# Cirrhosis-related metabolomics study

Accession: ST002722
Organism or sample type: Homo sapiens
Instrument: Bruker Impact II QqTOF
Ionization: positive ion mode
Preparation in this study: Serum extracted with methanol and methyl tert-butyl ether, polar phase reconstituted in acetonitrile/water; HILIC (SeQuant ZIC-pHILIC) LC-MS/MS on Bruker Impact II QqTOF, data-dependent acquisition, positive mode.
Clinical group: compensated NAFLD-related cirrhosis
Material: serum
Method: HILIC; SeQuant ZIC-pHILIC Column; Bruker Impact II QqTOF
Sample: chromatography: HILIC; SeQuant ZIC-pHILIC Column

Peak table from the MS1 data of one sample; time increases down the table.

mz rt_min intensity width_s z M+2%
73.064 23.58 4.8e2 2 - -
82.026 23.60 8.7e2 29 - -
219.053 23.60 5.2e2 2 - -
217.037 23.62 7.9e2 5 - -
81.031 23.62 7.3e2 2 - -
116.986 23.62 6.4e2 13 - -
172.988 23.65 4.1e2 2 - -
173.984 23.65 6.0e2 4 - -
143.054 23.66 5.1e2 6 - -
162.034 23.66 4.1e2 3 - -
126.055 23.66 3.7e2 3 - -
329.209 23.71 6.8e2 5 - -
73.064 23.72 5.3e2 3 - -
114.066 23.75 1.7e3 4 - -
143.053 23.75 6.0e2 10 - -
73.065 23.77 4.0e2 3 - -
163.018 23.79 7.8e2 59 - -
125.071 23.79 6.3e2 13 - -
86.097 23.79 4.0e2 1 - -
329.212 23.82 5.0e2 2 - -
177.007 23.82 8.6e2 59 - -
140.068 23.82 5.4e2 3 - -
173.984 23.82 5.0e2 4 - -
217.037 23.87 9.6e2 12 - -
128.070 23.87 7.3e2 33 - -
132.102 23.87 6.6e2 13 - -
329.212 23.90 5.2e2 3 - -
82.026 23.96 9.2e2 31 - -
116.986 23.97 5.8e2 4 - -
315.232 23.98 1.2e3 15 - -
125.071 24.00 6.2e2 8 - -
305.966 24.00 6.0e2 12 - -
329.209 24.00 5.5e2 8 - -
140.068 24.02 5.4e2 3 - -
305.967 24.06 5.2e2 1 - -
73.065 24.07 5.8e2 3 - -
219.054 24.08 6.1e2 5 - -
158.996 24.15 9.6e2 7 - -
132.102 24.18 5.1e2 5 - -
173.985 24.20 5.1e2 6 - -
116.986 24.22 6.0e2 3 - -
128.070 24.23 6.5e2 29 - -
305.965 24.23 6.5e2 8 - -
329.212 24.23 6.1e2 10 - -
125.071 24.24 5.5e2 8 - -
73.065 24.24 7.1e2 7 - -
219.053 24.24 5.2e2 2 - -
305.967 24.27 5.0e2 3 - -
143.054 24.28 6.1e2 4 - -
173.984 24.30 5.7e2 3 - -
172.988 24.31 4.4e2 4 - -
73.065 24.32 5.5e2 4 - -
143.054 24.32 6.9e2 6 - -
125.071 24.33 5.3e2 2 - -
305.964 24.33 7.4e2 2 - -
329.210 24.36 7.0e2 15 - -
172.989 24.37 5.5e2 4 - -
173.984 24.39 4.7e2 4 - -
140.068 24.42 5.8e2 7 - -
305.966 24.43 4.4e2 3 - -
219.053 24.46 5.9e2 8 - -
177.006 24.46 5.7e2 13 - -
140.068 24.46 4.7e2 5 - -
311.200 24.48 1.4e3 76 - -
73.064 24.49 5.2e2 5 - -
132.102 24.52 4.7e2 9 - -
235.047 24.53 6.5e2 4 - -
116.986 24.54 6.3e2 11 - -
163.018 24.56 5.8e2 2 - -
305.966 24.58 6.2e2 9 - -
173.985 24.58 4.5e2 1 - -
143.053 24.59 6.5e2 4 - -
329.213 24.59 5.1e2 2 - -
125.071 24.60 6.8e2 21 - -
140.067 24.60 6.4e2 2 - -
116.986 24.63 5.0e2 4 - -
235.049 24.64 4.7e2 6 - -
73.064 24.66 5.2e2 5 - -
173.985 24.67 6.7e2 10 - -
140.068 24.69 4.5e2 4 - -
163.017 24.69 6.6e2 11 - -
195.017 24.69 4.5e2 4 - -
217.037 24.73 8.9e2 24 - -
172.990 24.77 5.6e2 5 - -
305.965 24.80 4.9e2 3 - -
86.096 24.83 4.4e2 3 - -
125.071 24.85 7.0e2 7 - -
219.053 24.85 4.4e2 4 - -
116.986 24.86 4.6e2 3 - -
235.048 24.86 4.0e2 2 - -
73.065 24.86 4.9e2 7 - -
173.984 24.87 5.1e2 4 - -
305.966 24.92 7.0e2 5 - -
163.018 24.95 6.2e2 9 - -
116.985 24.97 5.2e2 2 - -
132.102 25.02 5.0e2 4 - -
128.070 25.03 7.2e2 23 - -
126.054 25.03 4.6e2 2 - -
172.989 25.03 4.5e2 1 - -
195.019 25.03 4.2e2 3 - -
73.065 25.09 6.6e2 2 - -
132.102 25.12 6.1e2 5 - -
329.210 25.14 7.3e2 17 - -
159.049 25.17 4.9e2 5 - -
219.054 25.17 6.1e2 3 - -
315.231 25.20 1.0e3 25 - -
305.966 25.24 4.7e2 5 - -
217.037 25.25 6.6e2 10 - -
81.031 25.26 9.9e2 52 - -
173.985 25.27 5.8e2 26 - -
73.065 25.31 5.3e2 1 - -
132.102 25.33 5.9e2 3 - -
116.071 25.33 5.6e2 3 - -
221.085 25.33 6.0e2 2 - -
163.017 25.34 7.5e2 4 - -
329.211 25.34 6.5e2 9 - -
116.986 25.34 5.6e2 2 - -
177.007 25.35 6.7e2 21 - -
125.071 25.35 5.5e2 12 - -
219.054 25.36 4.1e2 2 - -
128.071 25.41 6.6e2 10 - -
235.049 25.44 4.9e2 4 - -
82.026 25.46 8.2e2 67 - -
163.017 25.46 6.9e2 12 - -
125.070 25.46 5.6e2 4 - -
329.209 25.50 5.8e2 4 - -
203.076 25.52 7.5e2 7 - -
132.102 25.54 4.2e2 3 - -
217.037 25.56 8.8e2 31 - -
104.992 25.56 8.7e2 23 - -
128.070 25.59 7.9e2 7 - -
86.096 25.59 5.6e2 3 - -
116.985 25.59 4.1e2 5 - -
158.996 25.60 8.8e2 70 - -
201.060 25.60 4.0e2 3 - -
329.210 25.62 6.5e2 7 - -
140.068 25.63 6.2e2 3 - -
73.065 25.63 5.6e2 3 - -
221.086 25.66 7.0e2 21 - -
305.965 25.66 4.5e2 4 - -
235.048 25.68 5.7e2 5 - -
201.060 25.69 5.9e2 4 - -
177.007 25.70 6.9e2 17 - -
159.050 25.70 6.0e2 7 - -
329.209 25.70 5.6e2 3 - -
128.070 25.72 6.1e2 12 - -
86.096 25.72 4.5e2 5 - -
311.200 25.73 1.4e3 68 - -
173.984 25.78 6.1e2 9 - -
305.965 25.80 5.3e2 5 - -
177.007 25.81 9.3e2 12 - -
219.054 25.83 7.0e2 5 - -
221.086 25.84 7.9e2 9 - -
329.211 25.84 5.1e2 7 - -
159.050 25.84 6.4e2 9 - -
125.071 25.84 6.1e2 10 - -
132.102 25.94 4.7e2 7 - -
173.984 25.95 6.3e2 10 - -
305.967 25.95 4.7e2 3 - -
235.048 25.95 4.3e2 2 - -
172.989 25.96 4.6e2 2 - -
125.070 26.00 4.8e2 2 - -
81.031 26.03 8.8e2 4 - -
158.996 26.04 7.6e2 6 - -
132.102 26.06 6.6e2 3 - -
203.076 26.07 7.9e2 15 - -
173.985 26.07 5.4e2 2 - -
217.037 26.08 8.2e2 15 - -
159.050 26.08 8.3e2 24 - -
177.006 26.09 6.9e2 5 - -
125.071 26.09 5.4e2 3 - -
163.018 26.11 7.1e2 46 - -
315.231 26.15 1.2e3 9 - -
104.993 26.16 1.2e3 7 - -
128.070 26.19 8.9e2 5 - -
141.039 26.21 6.5e2 14 - -
126.055 26.21 5.9e2 2 - -
173.985 26.23 5.2e2 7 - -
177.007 26.24 6.5e2 4 - -
315.232 26.25 1.2e3 7 - -
305.969 26.27 3.9e2 4 - -
125.070 26.27 6.5e2 9 - -
126.055 26.27 5.3e2 4 - -
73.064 26.30 4.9e2 5 - -
203.075 26.31 7.7e2 12 - -
82.026 26.31 9.6e2 27 - -
177.006 26.31 4.9e2 5 - -
217.037 26.32 8.2e2 15 - -
172.989 26.32 4.8e2 4 - -
128.071 26.34 6.4e2 10 - -
311.200 26.35 1.4e3 83 - -
201.060 26.35 6.4e2 9 - -
219.054 26.35 5.4e2 4 - -
116.986 26.37 6.6e2 3 - -
329.210 26.39 6.5e2 11 - -
104.992 26.39 8.6e2 16 - -
201.060 26.40 5.7e2 2 - -
116.070 26.40 3.7e2 3 - -
125.071 26.42 5.1e2 5 - -
173.985 26.42 5.3e2 3 - -
